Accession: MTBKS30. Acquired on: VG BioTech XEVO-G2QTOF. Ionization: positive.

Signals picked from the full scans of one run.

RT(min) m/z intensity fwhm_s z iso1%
7.47 293.192 7.3e2 1 - -
7.49 267.176 6.3e2 1 - -
7.49 158.961 6.8e2 9 - -
7.53 283.172 5.8e2 1 - -
7.53 453.264 1.7e3 4 - -
7.53 532.324 6.9e2 1 - -
7.54 471.271 8.3e2 3 - -
7.54 454.268 6.3e2 4 - -
7.55 316.285 1.3e3 3 - -
7.55 532.305 1.1e3 1 - -
7.56 435.256 1.2e3 2 - -
7.56 485.252 7.3e2 3 - -
7.56 267.175 1.0e3 3 1 24
7.56 499.283 6.3e2 1 - -
7.57 469.259 1.0e3 1 - -
7.57 485.257 7.8e2 1 1 37
7.57 532.313 1.3e3 3 1 26
7.57 306.617 5.6e2 3 2 51
7.58 553.247 6.5e2 1 - -
7.58 327.129 5.7e2 4 2 45
7.58 479.260 1.1e3 5 - -
7.59 499.273 5.9e2 2 - -
7.59 479.264 1.1e3 1 - -
7.59 532.302 1.0e3 2 1 23
7.59 437.267 8.2e2 3 - -
7.59 532.321 1.3e3 3 - -
7.64 516.332 7.6e2 2 - -
7.65 435.253 1.3e3 1 1 31
7.65 509.229 7.6e2 2 - -
7.65 509.238 6.0e2 3 - -
7.66 488.300 1.2e3 3 - -
7.66 435.251 1.4e3 2 - -
7.67 469.263 8.4e2 1 1 39
7.69 435.255 7.8e2 1 - -
7.70 451.247 1.2e3 3 - -
7.70 514.315 6.2e2 2 - -
7.70 469.257 1.4e3 3 1 28
7.71 486.286 6.1e2 1 1 34
7.71 172.169 1.4e3 3 - -
7.72 451.243 1.2e3 1 - -
7.75 465.329 5.6e2 2 - -
7.75 469.256 8.3e2 1 - -
7.76 465.321 9.2e2 1 - -
7.77 469.245 7.5e2 1 - -
7.77 453.254 5.6e2 3 - -
7.78 447.314 7.5e2 1 - -
7.78 433.234 1.7e3 1 - -
7.78 452.252 1.6e3 4 - -
7.79 469.259 9.7e2 2 - -
7.79 433.246 7.6e2 2 - -
7.79 469.269 5.6e2 2 1 30
7.82 112.018 1.4e3 30 - -
7.82 169.085 5.5e2 3 - -
7.84 451.257 6.7e2 1 - -
7.86 318.300 7.8e2 1 - -
7.87 433.241 6.0e2 1 - -
7.88 318.305 6.1e2 1 - -
7.89 433.236 8.8e2 2 - -
7.89 451.248 6.6e2 3 - -
7.91 184.984 5.6e2 5 - -
7.93 267.167 1.2e3 0 - -
7.93 516.346 5.8e2 1 - -
7.93 987.592 7.5e2 1 - -
7.94 958.582 1.0e3 1 - -
7.94 981.517 9.9e2 1 1 12
7.94 276.605 6.0e2 1 - -
7.94 296.126 1.4e3 1 - -
7.95 297.116 7.7e2 1 1 31
7.95 986.594 1.1e3 1 - -
7.95 734.870 9.8e2 3 1 63
7.95 296.122 1.9e3 3 - -
7.95 275.609 1.5e3 2 2 41
7.95 490.243 9.3e2 2 - -
7.95 499.732 7.9e2 1 - -
7.95 266.623 6.2e2 4 - -
7.95 493.252 5.8e2 1 - -
7.95 170.089 1.5e3 4 - -
7.96 963.528 8.8e2 2 1 55
7.96 455.274 7.8e2 1 - -
7.96 734.370 1.2e3 3 - -
7.96 735.372 9.7e2 2 1 37
7.96 923.531 9.2e2 3 - -
7.96 258.633 7.3e2 3 - -
7.96 516.332 2.1e3 5 1 36
7.96 958.568 2.0e3 2 - -
7.96 296.623 7.3e2 1 - -
7.96 123.080 2.0e3 3 1 16
7.96 499.235 1.3e3 2 2 57
7.96 971.004 5.7e2 2 - -
7.96 435.254 2.1e3 4 - -
7.96 500.235 8.4e2 3 2 64
7.96 155.086 7.4e2 3 - -
7.97 924.535 6.4e2 2 - -
7.97 249.167 5.9e2 1 - -
7.97 399.233 7.1e2 1 1 33
7.97 469.260 6.5e2 2 - -
7.97 963.509 5.9e2 2 - -
7.97 510.236 1.3e3 3 - -
7.97 944.553 9.8e2 1 1 23
7.97 249.164 6.3e2 2 - -
7.97 436.256 5.9e2 4 - -
7.97 986.603 1.4e3 2 1 61
7.97 981.495 1.3e3 3 1 36
7.97 489.304 1.1e3 3 - -
7.97 493.258 5.9e2 2 - -
7.98 958.566 1.9e3 2 - -
7.98 923.518 5.9e2 1 - -
7.98 275.605 9.1e2 1 2 49
7.98 297.122 7.2e2 1 - -
7.98 964.525 5.7e2 1 - -
7.98 923.556 5.7e2 0 - -
7.98 987.602 7.6e2 2 - -
7.99 435.250 1.3e3 1 - -
7.99 418.251 6.2e2 1 - -
7.99 981.516 8.4e2 2 - -
7.99 489.304 7.6e2 1 - -
7.99 959.586 6.0e2 2 - -
8.00 943.567 9.6e2 1 - -
8.00 510.243 6.2e2 0 - -
8.00 943.531 6.4e2 1 - -
8.04 267.173 9.2e2 1 - -
8.09 184.984 5.7e2 2 - -
8.09 112.018 1.4e3 10 - -
8.11 265.158 6.9e2 1 - -
8.12 169.083 6.3e2 1 - -
8.12 493.231 7.8e2 1 - -
8.12 265.163 7.0e2 2 - -
8.13 431.222 1.8e3 3 1 31
8.13 927.582 8.6e2 1 1 36
8.13 431.233 8.9e2 1 - -
8.14 473.321 6.0e2 2 - -
8.14 927.598 6.7e2 2 1 47
8.14 420.273 5.8e2 1 - -
8.14 500.336 1.8e3 3 - -
8.15 493.237 1.6e3 2 - -
8.15 285.185 6.6e2 1 - -
8.15 438.271 1.7e3 3 1 21
8.15 926.573 1.7e3 2 - -
8.15 924.536 6.9e2 3 - -
8.15 469.252 6.1e2 2 - -
8.15 288.124 1.1e3 2 - -
8.15 940.543 9.4e2 2 - -
8.16 401.249 1.3e3 2 - -
8.16 451.252 1.1e3 1 1 27
8.16 941.559 6.0e2 2 1 42
8.16 491.221 1.8e3 1 - -
8.16 924.572 9.4e2 1 1 85
8.16 420.259 7.7e2 2 - -
8.16 473.308 1.0e3 1 - -
8.16 391.262 7.2e2 1 - -
8.16 454.267 1.7e3 4 1 16
8.16 470.287 1.3e3 1 - -
8.16 267.174 1.2e3 4 1 25
8.16 169.086 1.2e3 5 1 16
8.16 491.206 7.0e2 2 - -
8.16 450.222 8.8e2 1 - -
8.16 470.278 9.5e2 1 - -
8.16 940.572 7.5e2 2 - -
8.17 419.247 1.3e3 1 - -
8.17 391.260 5.9e2 1 - -
8.17 491.217 1.4e3 1 - -
8.17 498.324 1.2e3 1 - -
8.17 417.242 9.5e2 3 - -
8.17 493.238 8.2e2 1 - -
8.17 470.294 1.5e3 1 1 30
8.17 451.247 1.4e3 3 - -
8.18 407.224 7.5e2 2 - -
8.18 451.232 6.2e2 1 - -
8.18 436.246 1.1e3 1 - -
8.18 469.259 9.4e2 2 - -
8.18 491.208 7.0e2 1 - -
8.18 265.159 2.1e3 5 - -
8.18 285.184 1.1e3 1 1 16
8.18 419.258 1.3e3 1 - -
8.18 938.551 6.2e2 2 - -
8.19 391.266 6.6e2 1 - -
8.19 507.212 1.4e3 3 - -
8.19 407.220 7.7e2 1 - -
8.19 469.280 6.3e2 1 - -
8.19 433.239 5.8e2 2 - -
8.19 507.221 1.0e3 2 - -
8.19 325.237 2.2e3 3 - -
8.19 470.287 1.9e3 1 - -
8.19 284.172 7.8e2 4 - -
8.19 514.317 1.9e3 5 - -
8.19 487.291 1.1e3 3 - -
8.20 470.293 1.9e3 1 - -
8.20 491.219 1.5e3 3 - -
8.20 469.272 9.0e2 1 - -
8.20 233.190 1.1e3 3 - -
8.20 407.227 5.6e2 2 - -
8.20 215.180 7.3e2 1 - -
8.20 471.292 5.8e2 2 - -
8.21 491.226 9.1e2 1 1 50
8.21 470.300 8.7e2 1 - -
8.21 507.213 8.5e2 1 - -
8.22 487.284 6.0e2 1 - -
8.23 184.985 5.8e2 3 - -
8.24 169.085 7.6e2 5 - -
8.24 325.242 7.6e2 1 - -
8.26 498.318 1.2e3 1 1 19
8.26 435.241 1.0e3 1 - -
8.26 267.175 1.2e3 4 - -
8.26 417.244 1.1e3 3 - -
8.26 453.252 5.5e2 1 - -
8.27 470.288 1.7e3 3 - -
8.27 169.089 7.4e2 1 - -
8.27 498.324 1.2e3 4 1 42
8.27 285.185 9.6e2 3 - -
8.27 470.291 1.7e3 3 - -
8.28 453.265 8.6e2 2 - -
8.28 491.221 8.5e2 2 - -
8.29 435.247 6.3e2 1 - -
8.33 184.986 5.8e2 6 - -
8.36 367.147 7.5e2 1 - -
8.36 368.150 6.2e2 3 - -
8.37 279.234 6.0e2 3 - -
8.37 335.259 7.4e2 1 - -
8.37 261.222 1.4e3 3 - -
8.37 437.273 7.5e2 2 - -
8.37 497.315 7.8e2 1 - -
8.38 367.655 6.7e2 1 - -
8.38 715.337 7.8e2 3 - -
8.39 367.151 1.5e3 5 - -
8.39 498.317 6.5e2 2 - -
8.39 659.367 6.2e2 2 - -
8.39 497.311 9.4e2 2 - -
8.39 437.267 6.4e2 1 - -
8.40 694.396 5.9e2 3 - -
8.41 367.653 6.0e2 2 - -
8.41 368.153 5.6e2 2 - -
8.47 498.304 6.9e2 1 - -
8.47 418.239 9.4e2 1 - -
8.47 399.230 5.6e2 3 - -
8.48 435.253 2.0e3 4 1 40
8.48 184.986 5.8e2 5 - -
8.49 470.276 5.8e2 1 - -
8.49 399.236 6.3e2 2 - -
8.50 436.249 5.6e2 1 - -
8.50 335.257 1.9e3 3 - -
8.51 943.479 6.5e2 2 1 80
8.51 184.986 5.7e2 3 - -
8.51 491.221 1.6e3 4 - -
8.52 922.543 6.5e2 2 - -
8.52 452.241 1.2e3 4 - -
8.52 470.291 1.7e3 5 - -
8.52 970.578 1.3e3 2 - -
8.52 287.626 9.9e2 4 - -
8.52 412.209 8.2e2 2 - -
8.52 546.282 6.4e2 3 2 72
8.53 417.237 1.3e3 1 - -
8.53 491.218 1.3e3 3 - -
8.53 1035.643 9.8e2 2 - -
8.53 435.250 8.2e2 2 - -
8.53 240.100 8.0e2 3 1 13
8.53 278.640 8.7e2 4 - -
8.53 556.279 7.1e2 1 - -
8.53 499.325 9.5e2 4 - -
8.53 492.271 1.9e3 3 - -
8.53 184.073 9.9e2 3 - -
8.53 412.212 9.1e2 2 - -
8.53 278.636 8.3e2 1 - -
8.53 471.289 6.1e2 3 - -
8.54 184.985 6.3e2 2 - -
8.56 90.508 5.6e2 0 - -
8.57 509.386 1.0e3 1 1 30
8.57 520.321 9.8e2 1 - -
8.57 498.315 1.3e3 1 - -
8.58 527.394 1.0e3 2 - -
8.59 353.271 6.3e2 1 1 18
8.65 469.258 2.1e3 4 - -
8.66 455.280 6.9e2 1 - -
8.67 476.287 9.5e2 1 - -
8.67 476.276 1.6e3 3 1 29
8.68 455.275 8.6e2 2 - -
8.68 469.247 1.4e3 1 - -
8.69 514.317 6.2e2 4 - -
8.69 519.329 1.9e3 3 - -
8.71 527.394 1.3e3 4 - -
8.72 469.266 6.6e2 1 1 34
8.72 455.277 7.2e2 1 1 49
8.74 494.333 6.7e2 2 - -
8.75 494.324 9.7e2 3 - -
8.78 518.333 6.0e2 1 - -
8.83 90.506 6.4e2 5 - -
8.86 111.521 5.7e2 10 - -
8.91 139.987 5.8e2 3 - -
8.92 277.217 6.6e2 3 - -
8.92 184.986 6.4e2 11 - -
9.00 470.299 5.7e2 1 - -
9.01 90.505 5.6e2 2 - -
9.01 498.323 9.4e2 3 - -
9.01 111.521 6.2e2 3 - -
9.01 435.255 1.3e3 3 1 33
9.02 267.174 1.1e3 3 - -
9.02 139.989 6.3e2 2 - -
9.03 470.289 8.6e2 2 - -
9.04 435.247 6.0e2 3 - -
9.05 435.263 5.7e2 1 - -
9.08 498.316 6.8e2 2 - -
9.10 480.299 8.7e2 2 - -
9.10 997.620 5.6e2 2 - -
9.11 288.632 1.4e3 4 - -
9.11 1039.643 7.4e2 1 - -
9.12 548.299 1.1e3 2 - -
9.12 240.099 8.8e2 3 - -
9.13 1039.667 2.1e3 2 1 75
9.13 289.631 8.0e2 4 - -
9.13 184.073 1.2e3 3 - -
9.13 549.300 5.8e2 3 - -
9.14 558.296 9.0e2 2 - -
9.14 548.804 6.1e2 1 - -
9.14 523.345 7.2e2 3 - -
9.14 271.658 6.0e2 3 - -
9.14 412.210 1.2e3 4 - -
9.14 279.649 6.7e2 2 - -
9.15 452.239 1.5e3 4 1 22
9.16 279.646 6.8e2 1 - -
9.17 532.342 7.8e2 1 - -
9.17 279.229 5.9e2 1 - -
9.18 553.279 2.0e3 4 - -
9.18 335.255 1.4e3 2 - -
9.19 335.259 1.3e3 4 1 27
9.19 286.125 5.5e2 2 - -
9.19 532.352 7.3e2 3 - -
9.19 497.312 1.4e3 3 - -
9.19 279.233 6.0e2 1 - -
9.22 553.263 5.7e2 1 - -
9.23 335.254 6.1e2 1 - -
9.27 353.270 8.2e2 1 - -
9.27 479.294 7.9e2 2 - -
9.29 139.988 7.0e2 6 - -
9.31 139.987 5.7e2 3 - -
9.39 184.985 1.0e3 9 - -
9.53 90.505 6.1e2 6 - -
9.54 547.339 6.9e2 1 - -
9.54 279.233 8.6e2 3 1 16
9.54 509.382 8.2e2 1 - -
9.55 526.406 6.5e2 1 - -
9.55 554.445 7.7e2 4 - -
9.55 473.365 5.8e2 2 - -
9.56 491.375 8.5e2 1 - -
9.57 526.412 8.5e2 4 - -
9.58 491.372 1.0e3 2 1 29
9.58 509.389 7.8e2 5 - -
9.59 111.521 6.2e2 9 - -
9.59 139.988 7.3e2 6 1 11
9.64 184.982 5.8e2 1 - -
9.66 437.272 6.3e2 2 - -
9.67 491.373 7.1e2 2 - -
9.69 90.506 7.0e2 1 - -
9.69 554.442 5.6e2 3 - -
9.70 509.380 6.7e2 2 - -
9.80 184.986 9.2e2 4 - -
9.82 184.985 8.7e2 6 - -
9.82 496.344 1.2e3 2 - -
9.84 139.986 6.6e2 1 - -
9.85 496.339 1.4e3 5 - -
9.86 449.331 8.0e2 1 - -
9.86 494.392 7.6e2 1 - -
9.86 556.455 7.7e2 3 - -
9.87 475.384 7.9e2 4 - -
9.87 431.317 7.2e2 4 - -
9.89 90.506 7.4e2 3 - -
9.89 449.318 6.9e2 3 1 37
9.90 475.369 6.3e2 1 - -
9.90 139.987 6.0e2 5 - -
9.92 493.377 7.5e2 1 - -
9.93 493.394 8.5e2 1 - -
9.95 421.278 1.1e3 1 - -
9.95 139.988 7.9e2 7 - -
9.97 484.340 6.1e2 1 - -
9.98 421.286 6.7e2 1 - -
9.99 421.273 1.1e3 5 - -
10.04 90.506 7.3e2 5 - -
10.06 184.985 1.1e3 11 - -
10.07 139.988 8.4e2 6 - -
10.09 149.023 1.5e3 4 1 7
10.17 139.985 5.6e2 1 - -
10.17 111.521 7.8e2 10 - -
10.25 283.263 7.9e2 5 - -
10.27 139.987 6.2e2 8 - -
10.27 184.985 9.9e2 4 - -
10.28 283.263 9.2e2 7 - -
10.30 111.521 7.0e2 3 - -
10.30 139.989 6.6e2 1 - -
10.35 184.985 9.0e2 4 - -
10.36 491.373 7.5e2 2 1 40
10.37 90.506 7.2e2 9 - -
10.37 509.387 7.1e2 1 - -
10.38 491.373 6.8e2 1 - -
10.38 184.985 9.3e2 9 - -
10.43 139.987 8.2e2 14 - -
10.43 283.265 7.7e2 3 - -
10.48 283.257 5.6e2 1 - -
10.49 90.505 7.0e2 3 - -
10.51 283.262 7.7e2 5 - -
10.51 90.506 6.0e2 1 - -
10.54 283.267 7.3e2 1 - -
10.54 493.405 6.5e2 1 - -
